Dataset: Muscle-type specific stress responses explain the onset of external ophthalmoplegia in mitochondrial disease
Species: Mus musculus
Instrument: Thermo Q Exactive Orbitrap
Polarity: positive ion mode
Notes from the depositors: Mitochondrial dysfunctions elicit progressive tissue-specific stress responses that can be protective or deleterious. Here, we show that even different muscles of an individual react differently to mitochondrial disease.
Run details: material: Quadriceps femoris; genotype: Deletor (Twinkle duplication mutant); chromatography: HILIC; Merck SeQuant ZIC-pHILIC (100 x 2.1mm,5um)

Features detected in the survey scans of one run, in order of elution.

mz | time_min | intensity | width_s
265.179 | 2.00 | 6.1e5 | 15
354.250 | 2.00 | 5.7e5 | 9
351.215 | 2.00 | 5.4e5 | 23
263.201 | 2.00 | 4.8e5 | 10
320.222 | 2.00 | 4.7e5 | 16
323.185 | 2.00 | 4.7e5 | 13
274.238 | 2.00 | 4.7e5 | 10
303.217 | 2.00 | 4.4e5 | 8
358.223 | 2.00 | 4.2e5 | 7
338.218 | 2.00 | 4.2e5 | 13
335.184 | 2.00 | 3.4e5 | 12
320.258 | 2.00 | 3.0e5 | 10
253.180 | 2.02 | 1.4e6 | 14
305.174 | 2.02 | 4.0e5 | 14
322.237 | 2.04 | 2.1e6 | 17
257.175 | 2.04 | 1.8e6 | 12
229.180 | 2.04 | 1.7e6 | 10
288.217 | 2.04 | 1.2e6 | 12
329.280 | 2.04 | 1.0e6 | 20
289.180 | 2.04 | 9.9e5 | 17
548.275 | 2.04 | 8.8e5 | 21
279.158 | 2.04 | 8.6e5 | 17
353.230 | 2.04 | 8.6e5 | 19
318.228 | 2.04 | 8.5e5 | 16
283.191 | 2.04 | 8.4e5 | 16
315.196 | 2.04 | 6.8e5 | 21
275.201 | 2.04 | 6.0e5 | 13
297.206 | 2.04 | 5.7e5 | 16
327.008 | 2.04 | 5.6e5 | 17
245.175 | 2.04 | 4.9e5 | 13
278.248 | 2.04 | 4.4e5 | 14
328.212 | 2.04 | 4.3e5 | 10
256.227 | 2.04 | 4.1e5 | 14
388.233 | 2.04 | 4.0e5 | 10
281.102 | 2.04 | 3.9e5 | 21
362.759 | 2.04 | 3.6e5 | 17
336.217 | 2.04 | 3.5e5 | 7
278.186 | 2.06 | 2.5e6 | 13
267.123 | 2.06 | 2.5e6 | 15
191.143 | 2.06 | 2.5e6 | 17
330.228 | 2.06 | 2.4e6 | 15
231.123 | 2.06 | 2.4e6 | 12
526.294 | 2.06 | 2.3e6 | 20
239.164 | 2.06 | 2.3e6 | 10
248.150 | 2.06 | 2.3e6 | 12
241.144 | 2.06 | 2.1e6 | 14
205.123 | 2.06 | 2.1e6 | 16
215.165 | 2.06 | 1.9e6 | 9
259.154 | 2.06 | 1.7e6 | 10
265.144 | 2.06 | 1.6e6 | 10
256.851 | 2.06 | 1.5e6 | 7
199.097 | 2.06 | 1.5e6 | 22
241.180 | 2.06 | 1.5e6 | 13
177.055 | 2.06 | 1.5e6 | 12
393.251 | 2.06 | 1.4e6 | 15
199.170 | 2.06 | 1.4e6 | 12
239.128 | 2.06 | 1.3e6 | 17
308.222 | 2.06 | 1.3e6 | 13
262.165 | 2.06 | 1.3e6 | 12
255.196 | 2.06 | 1.3e6 | 12
185.154 | 2.06 | 1.3e6 | 12
149.024 | 2.06 | 1.2e6 | 14
223.097 | 2.06 | 1.2e6 | 12
209.154 | 2.06 | 1.1e6 | 19
255.159 | 2.06 | 1.1e6 | 10
281.136 | 2.06 | 1.1e6 | 12
249.185 | 2.06 | 1.1e6 | 19
225.185 | 2.06 | 1.1e6 | 15
360.238 | 2.06 | 1.1e6 | 19
121.065 | 2.06 | 1.0e6 | 20
265.196 | 2.06 | 1.0e6 | 6
213.185 | 2.06 | 1.0e6 | 12
105.070 | 2.06 | 1.0e6 | 16
296.207 | 2.06 | 1.0e6 | 12
272.186 | 2.06 | 1.0e6 | 12
237.185 | 2.06 | 9.9e5 | 15
247.154 | 2.06 | 9.9e5 | 10
185.081 | 2.06 | 9.8e5 | 10
286.202 | 2.06 | 9.4e5 | 13
296.259 | 2.06 | 8.9e5 | 16
113.060 | 2.06 | 8.9e5 | 13
223.170 | 2.06 | 8.8e5 | 16
279.181 | 2.06 | 8.6e5 | 12
258.207 | 2.06 | 8.4e5 | 12
249.206 | 2.06 | 8.2e5 | 13
247.133 | 2.06 | 7.8e5 | 16
231.138 | 2.06 | 7.8e5 | 16
203.143 | 2.06 | 7.7e5 | 16
263.164 | 2.06 | 7.7e5 | 15
227.201 | 2.06 | 7.6e5 | 14
304.212 | 2.06 | 7.5e5 | 16
267.159 | 2.06 | 7.4e5 | 19
161.096 | 2.06 | 7.4e5 | 23
118.065 | 2.06 | 7.3e5 | 24
272.222 | 2.06 | 7.3e5 | 16
286.238 | 2.06 | 7.2e5 | 16
332.207 | 2.06 | 7.2e5 | 14
253.143 | 2.06 | 7.2e5 | 21
281.174 | 2.06 | 7.1e5 | 17
226.217 | 2.06 | 7.0e5 | 15
215.143 | 2.06 | 7.0e5 | 23
310.223 | 2.06 | 6.6e5 | 13
329.006 | 2.06 | 6.6e5 | 15
175.148 | 2.06 | 6.5e5 | 14
295.152 | 2.06 | 6.5e5 | 17
274.165 | 2.06 | 6.3e5 | 14
147.081 | 2.06 | 6.3e5 | 16
300.217 | 2.06 | 6.2e5 | 23
135.117 | 2.06 | 6.2e5 | 17
250.165 | 2.06 | 6.1e5 | 8
280.176 | 2.06 | 6.0e5 | 16
289.238 | 2.06 | 6.0e5 | 10
294.243 | 2.06 | 5.7e5 | 16
291.158 | 2.06 | 5.6e5 | 16
320.207 | 2.06 | 5.6e5 | 20
133.101 | 2.06 | 5.5e5 | 29
643.286 | 2.06 | 5.4e5 | 13
296.186 | 2.06 | 5.2e5 | 12
331.176 | 2.06 | 5.2e5 | 13
299.148 | 2.06 | 4.7e5 | 10
338.233 | 2.06 | 4.6e5 | 9
314.233 | 2.06 | 4.6e5 | 15
273.207 | 2.06 | 4.5e5 | 10
299.186 | 2.06 | 4.5e5 | 9
287.165 | 2.06 | 4.5e5 | 17
264.196 | 2.06 | 4.5e5 | 17
322.202 | 2.06 | 4.5e5 | 10
376.233 | 2.06 | 4.5e5 | 10
301.180 | 2.06 | 4.5e5 | 21
362.181 | 2.06 | 4.3e5 | 9
280.155 | 2.06 | 4.2e5 | 6
263.128 | 2.06 | 4.0e5 | 8
278.212 | 2.06 | 3.9e5 | 14
308.280 | 2.06 | 3.9e5 | 13
365.230 | 2.06 | 3.9e5 | 13
379.248 | 2.06 | 3.8e5 | 15
294.170 | 2.06 | 3.8e5 | 12
153.128 | 2.06 | 3.8e5 | 8
344.207 | 2.06 | 3.5e5 | 8
261.149 | 2.06 | 3.2e5 | 12
301.249 | 2.08 | 2.6e6 | 16
177.128 | 2.08 | 2.3e6 | 17
213.149 | 2.08 | 2.1e6 | 13
230.212 | 2.08 | 2.0e6 | 14
225.149 | 2.08 | 2.0e6 | 13
227.164 | 2.08 | 1.9e6 | 17
309.227 | 2.08 | 1.9e6 | 14
266.139 | 2.08 | 1.9e6 | 13
348.202 | 2.08 | 1.7e6 | 14
175.112 | 2.08 | 1.7e6 | 17
309.170 | 2.08 | 1.5e6 | 13
191.164 | 2.08 | 1.4e6 | 13
233.139 | 2.08 | 1.4e6 | 12
211.170 | 2.08 | 1.3e6 | 17
227.128 | 2.08 | 1.3e6 | 16
258.170 | 2.08 | 9.1e5 | 13
171.138 | 2.08 | 8.5e5 | 9
101.060 | 2.08 | 8.3e5 | 15
167.071 | 2.08 | 8.0e5 | 21
306.207 | 2.08 | 7.1e5 | 16
384.296 | 2.08 | 6.8e5 | 15
269.175 | 2.08 | 6.5e5 | 19
288.181 | 2.08 | 6.4e5 | 15
234.170 | 2.08 | 6.3e5 | 14
280.191 | 2.08 | 5.5e5 | 10
242.212 | 2.08 | 5.4e5 | 14
233.154 | 2.08 | 5.4e5 | 20
256.155 | 2.08 | 5.1e5 | 19
179.143 | 2.08 | 4.6e5 | 14
254.212 | 2.08 | 4.5e5 | 7
294.192 | 2.08 | 4.4e5 | 10
278.160 | 2.08 | 3.9e5 | 8
439.269 | 2.08 | 3.8e5 | 9
259.191 | 2.08 | 3.8e5 | 14
264.160 | 2.08 | 3.7e5 | 13
203.092 | 2.08 | 3.5e5 | 5
273.110 | 2.10 | 2.0e6 | 14
195.138 | 2.10 | 1.5e6 | 14
216.160 | 2.10 | 1.3e6 | 27
326.254 | 2.10 | 1.2e6 | 13
217.144 | 2.10 | 1.1e6 | 14
235.154 | 2.10 | 9.3e5 | 10
245.139 | 2.10 | 8.2e5 | 14
306.192 | 2.10 | 6.0e5 | 15
205.159 | 2.10 | 5.4e5 | 23
257.139 | 2.10 | 5.3e5 | 15
369.170 | 2.10 | 5.2e5 | 16
257.115 | 2.10 | 4.6e5 | 14
260.150 | 2.10 | 4.5e5 | 24
271.154 | 2.10 | 4.3e5 | 15
95.086 | 2.10 | 4.2e5 | 9
253.105 | 2.10 | 3.8e5 | 14
320.171 | 2.10 | 3.5e5 | 8
315.180 | 2.10 | 3.3e5 | 9
297.170 | 2.10 | 3.2e5 | 7
250.180 | 2.12 | 2.6e6 | 15
199.133 | 2.12 | 2.0e6 | 12
221.118 | 2.12 | 1.6e6 | 14
181.123 | 2.12 | 1.6e6 | 15
201.149 | 2.12 | 1.5e6 | 12
